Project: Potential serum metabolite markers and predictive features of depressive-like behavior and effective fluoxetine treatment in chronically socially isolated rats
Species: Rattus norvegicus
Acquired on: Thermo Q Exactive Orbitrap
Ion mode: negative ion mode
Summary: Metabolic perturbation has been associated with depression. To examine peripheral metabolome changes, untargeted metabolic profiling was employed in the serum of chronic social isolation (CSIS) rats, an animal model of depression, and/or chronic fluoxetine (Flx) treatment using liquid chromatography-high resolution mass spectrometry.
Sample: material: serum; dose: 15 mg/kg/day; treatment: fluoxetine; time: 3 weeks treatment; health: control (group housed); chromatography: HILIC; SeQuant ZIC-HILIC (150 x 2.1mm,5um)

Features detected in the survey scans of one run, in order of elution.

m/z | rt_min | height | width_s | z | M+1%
393.6643 | 7.75 | 1.2e5 | 10 | - | -
184.9462 | 7.75 | 1.1e5 | 20 | - | -
303.6810 | 7.75 | 9.8e4 | 16 | - | -
301.6830 | 7.75 | 9.2e4 | 17 | - | -
305.6793 | 7.75 | 6.5e4 | 17 | - | -
409.2361 | 7.75 | 5.3e4 | 26 | - | -
215.0028 | 7.75 | 4.8e4 | 13 | - | -
291.6934 | 7.75 | 3.8e4 | 13 | - | -
343.0668 | 7.75 | 3.3e4 | 13 | - | -
374.0641 | 7.75 | 3.2e4 | 13 | - | -
362.1028 | 7.75 | 2.9e4 | 13 | - | -
74.1731 | 7.75 | 1.9e4 | 13 | - | -
212.0121 | 7.75 | 1.9e4 | 13 | - | -
258.9821 | 7.81 | 4.3e5 | 23 | 1 | 6
492.3460 | 7.81 | 2.8e5 | 10 | - | -
231.0625 | 7.81 | 9.9e4 | 13 | - | -
257.0781 | 7.81 | 7.9e4 | 10 | - | -
204.0518 | 7.81 | 7.0e4 | 16 | - | -
381.7845 | 7.81 | 4.3e4 | 20 | - | -
434.0217 | 7.81 | 3.3e4 | 13 | - | -
122.0009 | 7.81 | 2.8e4 | 63 | - | -
170.9978 | 7.86 | 3.9e5 | 10 | - | -
287.0078 | 7.86 | 3.6e5 | 13 | - | -
365.1353 | 7.86 | 2.9e5 | 10 | 1 | 14
187.0385 | 7.86 | 2.4e5 | 17 | - | -
308.0774 | 7.86 | 1.5e5 | 10 | - | -
201.8224 | 7.86 | 1.0e5 | 30 | - | -
206.7897 | 7.86 | 9.4e4 | 17 | - | -
199.8243 | 7.86 | 7.2e4 | 26 | - | -
177.0412 | 7.86 | 6.7e4 | 27 | - | -
207.9946 | 7.86 | 6.6e4 | 20 | - | -
186.0463 | 7.86 | 2.2e4 | 20 | - | -
69.0094 | 7.86 | 1.8e4 | 30 | - | -
99.9267 | 7.86 | 1.7e4 | 23 | - | -
460.2833 | 7.92 | 5.1e5 | 10 | - | -
262.1295 | 7.92 | 3.6e5 | 10 | - | -
129.0570 | 7.92 | 3.5e5 | 20 | - | -
178.8161 | 7.92 | 3.1e5 | 13 | - | -
75.0089 | 7.92 | 2.5e5 | 46 | - | -
188.0936 | 7.92 | 2.5e5 | 10 | - | -
144.1041 | 7.92 | 2.4e5 | 10 | - | -
176.8181 | 7.92 | 2.3e5 | 20 | - | -
73.0296 | 7.92 | 1.9e5 | 10 | - | -
180.8139 | 7.92 | 1.3e5 | 13 | - | -
178.8813 | 7.92 | 8.4e4 | 23 | - | -
89.0022 | 7.92 | 8.3e4 | 30 | - | -
241.0933 | 7.92 | 7.9e4 | 20 | - | -
138.0319 | 7.92 | 5.4e4 | 26 | - | -
193.0360 | 7.92 | 5.4e4 | 13 | - | -
89.0156 | 7.92 | 5.3e4 | 33 | - | -
194.9975 | 7.92 | 4.2e4 | 23 | - | -
153.0067 | 7.92 | 3.1e4 | 13 | - | -
223.0000 | 7.92 | 3.0e4 | 13 | - | -
203.0376 | 7.92 | 2.9e4 | 27 | - | -
98.0257 | 7.92 | 2.5e4 | 60 | - | -
524.2778 | 7.97 | 5.7e5 | 13 | - | -
132.8690 | 7.97 | 3.0e5 | 10 | - | -
526.2939 | 7.97 | 2.3e5 | 13 | - | -
106.9820 | 7.97 | 1.8e5 | 13 | - | -
274.0026 | 7.97 | 1.6e5 | 13 | - | -
125.9922 | 7.97 | 1.2e5 | 13 | - | -
528.3100 | 7.97 | 1.1e5 | 10 | - | -
506.3250 | 7.97 | 1.0e5 | 13 | - | -
255.0804 | 7.97 | 9.7e4 | 10 | - | -
305.0547 | 7.97 | 8.8e4 | 13 | - | -
387.2863 | 7.97 | 8.3e4 | 13 | - | -
157.8731 | 7.97 | 7.8e4 | 23 | - | -
508.3404 | 7.97 | 6.8e4 | 20 | - | -
79.9577 | 7.97 | 6.1e4 | 13 | - | -
94.9816 | 7.97 | 5.1e4 | 13 | - | -
122.9771 | 7.97 | 4.9e4 | 17 | - | -
204.1246 | 7.97 | 4.6e4 | 10 | - | -
243.9680 | 7.97 | 4.3e4 | 30 | - | -
93.0101 | 7.97 | 3.7e4 | 24 | - | -
188.9500 | 7.97 | 2.5e4 | 37 | - | -
159.8704 | 7.97 | 2.3e4 | 20 | - | -
152.0001 | 7.97 | 1.5e4 | 27 | - | -
110.0010 | 7.97 | 1.4e4 | 20 | - | -
494.3251 | 8.03 | 1.1e5 | 10 | - | -
504.3096 | 8.03 | 1.0e5 | 17 | - | -
89.0471 | 8.03 | 9.0e4 | 37 | - | -
462.0710 | 8.03 | 8.0e4 | 13 | - | -
261.1264 | 8.03 | 6.0e4 | 40 | - | -
162.8950 | 8.03 | 5.8e4 | 23 | - | -
193.0723 | 8.03 | 4.9e4 | 27 | - | -
187.9426 | 8.03 | 4.5e4 | 20 | - | -
110.0261 | 8.03 | 2.8e4 | 17 | - | -
182.0468 | 8.03 | 2.2e4 | 30 | - | -
205.0723 | 8.03 | 2.2e4 | 23 | - | -
103.0047 | 8.03 | 2.0e4 | 23 | - | -
128.9608 | 8.03 | 2.0e4 | 17 | - | -
164.8918 | 8.03 | 1.5e4 | 17 | - | -
61.9892 | 8.03 | 1.2e4 | 17 | - | -
266.0881 | 8.08 | 5.2e5 | 10 | 1 | 11
132.8691 | 8.08 | 5.2e5 | 14 | - | -
585.3045 | 8.08 | 4.3e5 | 10 | - | -
265.0928 | 8.08 | 4.1e5 | 17 | 1 | 12
147.0310 | 8.08 | 3.1e5 | 17 | - | -
134.8663 | 8.08 | 3.0e5 | 23 | - | -
231.9319 | 8.08 | 2.9e5 | 23 | - | -
450.2627 | 8.08 | 2.6e5 | 13 | - | -
118.9054 | 8.08 | 2.6e5 | 30 | - | -
304.0133 | 8.08 | 2.3e5 | 13 | - | -
258.0565 | 8.08 | 2.1e5 | 10 | - | -
160.0413 | 8.08 | 1.9e5 | 13 | - | -
239.0775 | 8.08 | 1.8e5 | 17 | - | -
155.8752 | 8.08 | 1.6e5 | 23 | - | -
313.0928 | 8.08 | 1.4e5 | 13 | - | -
310.1143 | 8.08 | 1.3e5 | 10 | - | -
220.0830 | 8.08 | 1.3e5 | 13 | - | -
438.2624 | 8.08 | 1.3e5 | 10 | - | -
136.8644 | 8.08 | 1.1e5 | 20 | - | -
161.0101 | 8.08 | 7.8e4 | 46 | - | -
255.2327 | 8.08 | 7.6e4 | 17 | - | -
167.0028 | 8.08 | 6.8e4 | 13 | - | -
145.0518 | 8.08 | 5.9e4 | 106 | - | -
89.0032 | 8.08 | 5.3e4 | 20 | - | -
160.8979 | 8.08 | 5.0e4 | 20 | - | -
157.0154 | 8.08 | 3.8e4 | 20 | - | -
137.0368 | 8.08 | 2.5e4 | 24 | - | -
221.0127 | 8.08 | 2.4e4 | 23 | - | -
126.0322 | 8.08 | 1.8e4 | 37 | - | -
189.0412 | 8.08 | 1.8e4 | 23 | - | -
194.0828 | 8.08 | 1.6e4 | 24 | - | -
191.0568 | 8.08 | 1.4e4 | 20 | - | -
168.0312 | 8.08 | 1.2e4 | 40 | - | -
171.1148 | 8.14 | 5.7e5 | 10 | - | -
464.3144 | 8.14 | 5.2e5 | 14 | - | -
215.0334 | 8.14 | 4.5e5 | 14 | - | -
144.0313 | 8.14 | 3.0e5 | 17 | - | -
242.0521 | 8.14 | 2.3e5 | 13 | - | -
285.0615 | 8.14 | 2.3e5 | 10 | - | -
190.9292 | 8.14 | 1.7e5 | 50 | - | -
217.0301 | 8.14 | 1.5e5 | 14 | - | -
165.0790 | 8.14 | 1.5e5 | 10 | - | -
146.9397 | 8.14 | 7.8e4 | 37 | - | -
250.0582 | 8.14 | 6.8e4 | 10 | - | -
447.0603 | 8.14 | 6.0e4 | 24 | - | -
157.0126 | 8.14 | 4.5e4 | 63 | - | -
146.0470 | 8.14 | 4.4e4 | 14 | - | -
261.1091 | 8.14 | 4.3e4 | 10 | - | -
180.8795 | 8.14 | 4.2e4 | 20 | - | -
277.0734 | 8.14 | 3.7e4 | 13 | - | -
430.0313 | 8.14 | 3.3e4 | 23 | - | -
163.9093 | 8.14 | 3.3e4 | 20 | - | -
138.8613 | 8.14 | 2.5e4 | 17 | - | -
146.0187 | 8.14 | 2.4e4 | 20 | - | -
119.0264 | 8.14 | 1.8e4 | 37 | - | -
308.0775 | 8.19 | 7.6e4 | 17 | - | -
635.2840 | 8.19 | 4.5e4 | 14 | - | -
89.0420 | 8.19 | 1.9e4 | 46 | - | -
840.5767 | 8.25 | 2.3e5 | 10 | - | -
195.0517 | 8.25 | 9.3e4 | 14 | - | -
192.9293 | 8.25 | 2.8e4 | 66 | - | -
144.9605 | 8.25 | 2.1e4 | 40 | - | -
870.5865 | 8.31 | 1.5e5 | 13 | 1 | 52
812.5821 | 8.31 | 8.5e4 | 10 | - | -
171.9479 | 8.31 | 5.0e4 | 10 | - | -
868.5708 | 8.31 | 4.9e4 | 10 | 1 | 54
89.0362 | 8.31 | 3.3e4 | 56 | - | -
814.5552 | 8.31 | 2.4e4 | 13 | - | -
125.9301 | 8.31 | 1.9e4 | 30 | - | -
145.0881 | 8.31 | 1.1e4 | 17 | - | -
221.1547 | 8.31 | 1.0e4 | 17 | - | -
816.5764 | 8.36 | 3.0e5 | 10 | 1 | 46
71.0139 | 8.36 | 2.6e5 | 76 | - | -
800.5451 | 8.36 | 1.8e5 | 13 | 1 | 43
310.0964 | 8.36 | 1.0e5 | 13 | - | -
324.0731 | 8.36 | 4.5e4 | 23 | - | -
98.9078 | 8.36 | 2.5e4 | 10 | - | -
147.0462 | 8.42 | 3.9e5 | 10 | - | -
238.0392 | 8.42 | 3.5e5 | 13 | - | -
788.5455 | 8.42 | 2.9e5 | 13 | 1 | 44
310.0017 | 8.42 | 1.6e5 | 13 | - | -
293.1503 | 8.42 | 1.5e5 | 16 | - | -
522.2837 | 8.42 | 1.1e5 | 20 | 1 | 28
792.5336 | 8.42 | 5.8e4 | 16 | 1 | 58
160.0447 | 8.42 | 5.3e4 | 16 | - | -
742.5357 | 8.42 | 5.2e4 | 13 | - | -
846.5866 | 8.47 | 3.1e5 | 13 | 1 | 45
238.1297 | 8.47 | 2.9e5 | 13 | - | -
520.2677 | 8.47 | 2.6e5 | 13 | - | -
233.0780 | 8.47 | 2.6e5 | 13 | 1 | 11
143.0472 | 8.47 | 2.3e5 | 13 | - | -
184.0751 | 8.47 | 1.9e5 | 16 | - | -
842.5554 | 8.47 | 1.9e5 | 20 | 1 | 50
776.5452 | 8.47 | 1.5e5 | 13 | - | -
844.5700 | 8.47 | 1.4e5 | 13 | 1 | 52
816.5391 | 8.47 | 6.3e4 | 13 | - | -
792.5747 | 8.47 | 5.2e4 | 13 | - | -
524.2993 | 8.47 | 5.0e4 | 23 | - | -
129.0570 | 8.53 | 3.7e5 | 43 | - | -
144.1041 | 8.53 | 2.8e5 | 13 | - | -
248.1140 | 8.53 | 2.7e5 | 10 | - | -
313.0563 | 8.53 | 2.4e5 | 13 | - | -
858.5506 | 8.53 | 2.1e5 | 13 | 1 | 49
188.0935 | 8.53 | 2.1e5 | 13 | - | -
135.0309 | 8.53 | 1.4e5 | 26 | - | -
790.5973 | 8.53 | 1.2e5 | 13 | - | -
299.0981 | 8.53 | 1.1e5 | 16 | - | -
225.5495 | 8.53 | 9.9e4 | 13 | - | -
886.5820 | 8.53 | 7.5e4 | 10 | - | -
255.0722 | 8.53 | 5.3e4 | 23 | - | -
104.0445 | 8.53 | 3.6e4 | 209 | - | -
172.0261 | 8.53 | 3.3e4 | 26 | - | -
138.0311 | 8.53 | 2.7e4 | 16 | - | -
382.1000 | 8.53 | 2.3e4 | 16 | - | -
146.0293 | 8.53 | 1.7e4 | 23 | - | -
329.0923 | 8.58 | 4.9e5 | 10 | - | -
285.0826 | 8.58 | 4.9e5 | 23 | - | -
143.0360 | 8.58 | 4.5e5 | 13 | - | -
89.0224 | 8.58 | 3.8e5 | 56 | - | -
310.1506 | 8.58 | 3.3e5 | 10 | - | -
132.8691 | 8.58 | 3.2e5 | 13 | - | -
75.0089 | 8.58 | 2.8e5 | 40 | - | -
220.0830 | 8.58 | 2.4e5 | 13 | - | -
131.0362 | 8.58 | 2.0e5 | 43 | - | -
335.0730 | 8.58 | 1.8e5 | 10 | - | -
209.0672 | 8.58 | 1.8e5 | 33 | 1 | 9
144.0466 | 8.58 | 1.8e5 | 13 | - | -
157.0991 | 8.58 | 1.7e5 | 10 | - | -
239.0775 | 8.58 | 1.5e5 | 13 | - | -
275.0537 | 8.58 | 1.3e5 | 10 | - | -
245.0433 | 8.58 | 1.0e5 | 16 | - | -
329.1085 | 8.58 | 9.9e4 | 26 | - | -
89.0024 | 8.58 | 9.7e4 | 49 | - | -
267.0721 | 8.58 | 9.4e4 | 26 | - | -
136.8643 | 8.58 | 8.4e4 | 20 | - | -
262.1292 | 8.58 | 6.7e4 | 13 | - | -
131.0109 | 8.58 | 6.5e4 | 10 | - | -
874.5442 | 8.58 | 6.5e4 | 13 | - | -
182.9975 | 8.58 | 4.5e4 | 26 | - | -
152.9873 | 8.58 | 3.6e4 | 26 | - | -
78.9862 | 8.58 | 1.6e4 | 29 | - | -
118.0524 | 8.58 | 1.5e4 | 46 | - | -
126.9371 | 8.64 | 4.9e5 | 19 | - | -
140.0113 | 8.64 | 4.6e5 | 10 | - | -
195.0109 | 8.64 | 4.3e5 | 10 | - | -
117.0206 | 8.64 | 3.3e5 | 26 | - | -
116.9299 | 8.64 | 1.6e5 | 20 | - | -
137.1056 | 8.64 | 1.6e5 | 10 | - | -
207.9765 | 8.64 | 1.2e5 | 10 | - | -
161.0103 | 8.64 | 9.7e4 | 29 | - | -
297.0836 | 8.64 | 7.4e4 | 13 | - | -
130.9312 | 8.64 | 5.9e4 | 36 | - | -
191.0205 | 8.64 | 3.9e4 | 13 | - | -
232.0463 | 8.64 | 2.7e4 | 26 | - | -
89.0424 | 8.64 | 2.1e4 | 46 | - | -
89.0078 | 8.64 | 2.1e4 | 40 | - | -
309.1191 | 8.64 | 1.8e4 | 20 | - | -
89.0381 | 8.64 | 1.4e4 | 56 | - | -
157.0323 | 8.69 | 3.6e5 | 10 | - | -
86.0002 | 8.69 | 2.4e5 | 23 | - | -
230.9971 | 8.69 | 1.7e5 | 16 | - | -
157.0899 | 8.69 | 1.3e5 | 10 | - | -
263.0632 | 8.69 | 1.1e5 | 13 | - | -
133.0518 | 8.69 | 1.1e5 | 76 | - | -
66.0097 | 8.69 | 9.6e4 | 20 | - | -
278.1064 | 8.69 | 7.0e4 | 10 | - | -
160.8980 | 8.69 | 6.2e4 | 16 | - | -
116.0365 | 8.69 | 4.9e4 | 16 | - | -
162.8950 | 8.69 | 4.5e4 | 36 | - | -
88.0046 | 8.69 | 3.2e4 | 33 | - | -
249.0615 | 8.69 | 3.1e4 | 13 | - | -
151.0509 | 8.69 | 2.7e4 | 29 | - | -
113.0006 | 8.69 | 2.6e4 | 112 | - | -
82.9464 | 8.69 | 2.3e4 | 36 | - | -
233.1550 | 8.69 | 1.7e4 | 56 | - | -
774.8402 | 8.74 | 2.0e5 | 10 | 2 | 77
306.9991 | 8.74 | 1.3e5 | 23 | - | -
89.0471 | 8.74 | 1.0e5 | 20 | - | -
163.0623 | 8.74 | 9.1e4 | 26 | - | -
240.9790 | 8.74 | 7.7e4 | 16 | - | -
342.9570 | 8.74 | 7.6e4 | 20 | - | -
340.9601 | 8.74 | 7.3e4 | 20 | - | -
89.0196 | 8.74 | 6.7e4 | 23 | - | -
308.9961 | 8.74 | 6.5e4 | 20 | - | -
96.0100 | 8.74 | 6.0e4 | 39 | - | -
166.0154 | 8.74 | 5.1e4 | 43 | - | -
89.0037 | 8.74 | 4.1e4 | 20 | - | -
175.0620 | 8.74 | 3.8e4 | 20 | - | -
157.8728 | 8.74 | 3.4e4 | 20 | - | -
823.5954 | 8.74 | 2.9e4 | 20 | - | -
165.0201 | 8.74 | 2.3e4 | 23 | - | -
115.9221 | 8.74 | 1.3e4 | 40 | - | -
99.0462 | 8.74 | 1.3e4 | 73 | - | -
203.9373 | 8.74 | 1.2e4 | 43 | - | -
855.6605 | 8.80 | 4.2e5 | 13 | 1 | 55
276.0174 | 8.80 | 3.2e5 | 13 | - | -
223.0399 | 8.80 | 1.2e5 | 13 | - | -
122.0260 | 8.80 | 6.5e4 | 139 | - | -
140.9873 | 8.80 | 6.1e4 | 43 | - | -
178.8813 | 8.80 | 5.2e4 | 36 | - | -
131.0474 | 8.80 | 4.8e4 | 36 | - | -
198.1143 | 8.80 | 4.4e4 | 13 | - | -
227.1406 | 8.80 | 3.9e4 | 20 | - | -
120.0138 | 8.80 | 2.6e4 | 26 | - | -
107.0247 | 8.80 | 2.1e4 | 29 | - | -
166.0518 | 8.80 | 2.0e4 | 29 | - | -
829.6442 | 8.85 | 1.6e5 | 16 | - | -
831.6595 | 8.85 | 8.8e4 | 20 | 1 | 52
145.0629 | 8.85 | 5.5e4 | 16 | - | -
180.0673 | 8.85 | 4.6e4 | 16 | - | -
845.6748 | 8.85 | 3.0e4 | 20 | - | -
114.0210 | 8.85 | 2.4e4 | 69 | - | -
125.0256 | 8.85 | 2.4e4 | 42 | - | -
775.5973 | 8.91 | 2.7e5 | 13 | 1 | 44
773.5817 | 8.91 | 1.4e5 | 13 | - | -
803.6268 | 8.91 | 4.3e4 | 13 | - | -
127.0162 | 8.91 | 3.1e4 | 102 | - | -
112.0166 | 8.91 | 2.7e4 | 49 | - | -
733.5503 | 8.96 | 4.1e5 | 13 | - | -
83.0658 | 8.96 | 2.6e5 | 13 | - | -
381.1878 | 8.96 | 2.4e5 | 10 | - | -
91.0301 | 8.96 | 2.3e5 | 13 | - | -
687.5382 | 8.96 | 2.1e5 | 13 | - | -
293.1757 | 8.96 | 1.6e5 | 26 | 1 | 15
791.5920 | 8.96 | 9.1e4 | 13 | - | -
143.0713 | 8.96 | 6.4e4 | 13 | - | -
159.0673 | 8.96 | 5.3e4 | 72 | - | -
762.5854 | 8.96 | 4.8e4 | 13 | - | -
236.1056 | 8.96 | 4.3e4 | 16 | - | -
185.1187 | 8.96 | 3.0e4 | 20 | - | -
187.0983 | 8.96 | 2.5e4 | 39 | - | -
164.0397 | 8.96 | 2.3e4 | 16 | - | -
378.2414 | 9.02 | 4.9e5 | 13 | 1 | 21
173.0099 | 9.02 | 2.1e5 | 13 | - | -
180.0345 | 9.02 | 1.7e5 | 10 | - | -
175.0367 | 9.02 | 1.5e5 | 10 | - | -
132.0315 | 9.02 | 9.4e4 | 10 | - | -
198.0236 | 9.02 | 5.1e4 | 116 | - | -
146.0470 | 9.02 | 3.3e4 | 36 | - | -
111.0101 | 9.02 | 3.3e4 | 16 | - | -
846.6796 | 9.02 | 3.1e4 | 16 | - | -
650.4412 | 9.07 | 2.6e5 | 10 | - | -
748.4256 | 9.07 | 2.2e5 | 17 | - | -
617.3663 | 9.07 | 1.2e5 | 13 | - | -
155.8753 | 9.07 | 8.7e4 | 20 | - | -
182.0138 | 9.07 | 5.7e4 | 13 | - | -
506.3249 | 9.13 | 5.1e5 | 13 | - | -
591.3512 | 9.13 | 4.7e5 | 13 | - | -
612.3882 | 9.13 | 3.3e5 | 13 | - | -
266.0881 | 9.13 | 3.2e5 | 10 | - | -
632.3578 | 9.13 | 3.0e5 | 13 | - | -
60.1498 | 9.13 | 2.3e5 | 10 | - | -
610.3722 | 9.13 | 1.4e5 | 13 | - | -
265.1192 | 9.13 | 1.2e5 | 17 | - | -
132.8691 | 9.18 | 5.1e5 | 17 | - | -
227.0778 | 9.18 | 4.3e5 | 10 | - | -
256.0595 | 9.18 | 3.8e5 | 13 | - | -
608.3573 | 9.18 | 3.6e5 | 13 | - | -
124.0086 | 9.18 | 2.9e5 | 17 | - | -
328.1073 | 9.18 | 2.8e5 | 10 | - | -
562.3162 | 9.18 | 2.5e5 | 13 | - | -
494.3261 | 9.18 | 2.5e5 | 13 | - | -
552.3314 | 9.18 | 2.1e5 | 13 | - | -
744.3940 | 9.18 | 1.6e5 | 13 | - | -
258.0567 | 9.18 | 1.0e5 | 13 | - | -
226.0198 | 9.18 | 7.3e4 | 13 | - | -
584.3571 | 9.24 | 4.7e5 | 17 | - | -
544.3176 | 9.24 | 4.3e5 | 13 | 1 | 35
154.0587 | 9.24 | 4.1e5 | 17 | - | -
720.3942 | 9.24 | 3.0e5 | 13 | - | -
255.2330 | 9.24 | 2.4e5 | 20 | - | -
135.0860 | 9.24 | 2.0e5 | 13 | - | -
512.2989 | 9.29 | 5.3e5 | 13 | - | -
466.2937 | 9.29 | 4.0e5 | 13 | - | -
231.9320 | 9.29 | 2.9e5 | 26 | - | -
242.0522 | 9.29 | 2.1e5 | 32 | - | -
478.2938 | 9.29 | 2.1e5 | 13 | - | -
734.3654 | 9.29 | 1.4e5 | 16 | - | -
158.0469 | 9.29 | 6.3e4 | 20 | - | -
136.0344 | 9.29 | 5.0e4 | 53 | - | -
92.0077 | 9.29 | 4.6e4 | 56 | - | -
144.0677 | 9.29 | 3.5e4 | 36 | - | -
518.2825 | 9.35 | 5.6e5 | 10 | - | -
578.3019 | 9.35 | 4.2e5 | 23 | 1 | 33
61.9882 | 9.35 | 3.1e5 | 23 | - | -
86.0001 | 9.35 | 2.2e5 | 20 | - | -
136.8644 | 9.35 | 1.9e5 | 23 | - | -
355.0672 | 9.35 | 1.5e5 | 16 | - | -
187.1096 | 9.35 | 1.5e5 | 13 | - | -
380.2573 | 9.35 | 1.2e5 | 36 | - | -
66.0097 | 9.35 | 9.3e4 | 16 | - | -
187.9426 | 9.35 | 6.9e4 | 16 | - | -
313.0564 | 9.40 | 5.0e5 | 13 | - | -
134.8664 | 9.40 | 4.7e5 | 20 | - | -
341.8942 | 9.40 | 2.4e5 | 23 | - | -
125.8744 | 9.40 | 2.3e5 | 19 | - | -
303.9208 | 9.40 | 1.9e5 | 23 | - | -
327.0721 | 9.40 | 1.8e5 | 23 | - | -
127.8715 | 9.40 | 1.7e5 | 23 | - | -
230.9972 | 9.40 | 1.4e5 | 13 | - | -
89.0302 | 9.40 | 7.4e4 | 69 | - | -
157.0152 | 9.40 | 5.4e4 | 16 | - | -
152.9874 | 9.46 | 3.8e5 | 16 | - | -
285.0613 | 9.46 | 3.6e5 | 13 | - | -
570.2968 | 9.46 | 2.7e5 | 13 | - | -
535.0494 | 9.51 | 2.1e5 | 19 | - | -
482.0450 | 9.51 | 9.7e4 | 19 | - | -
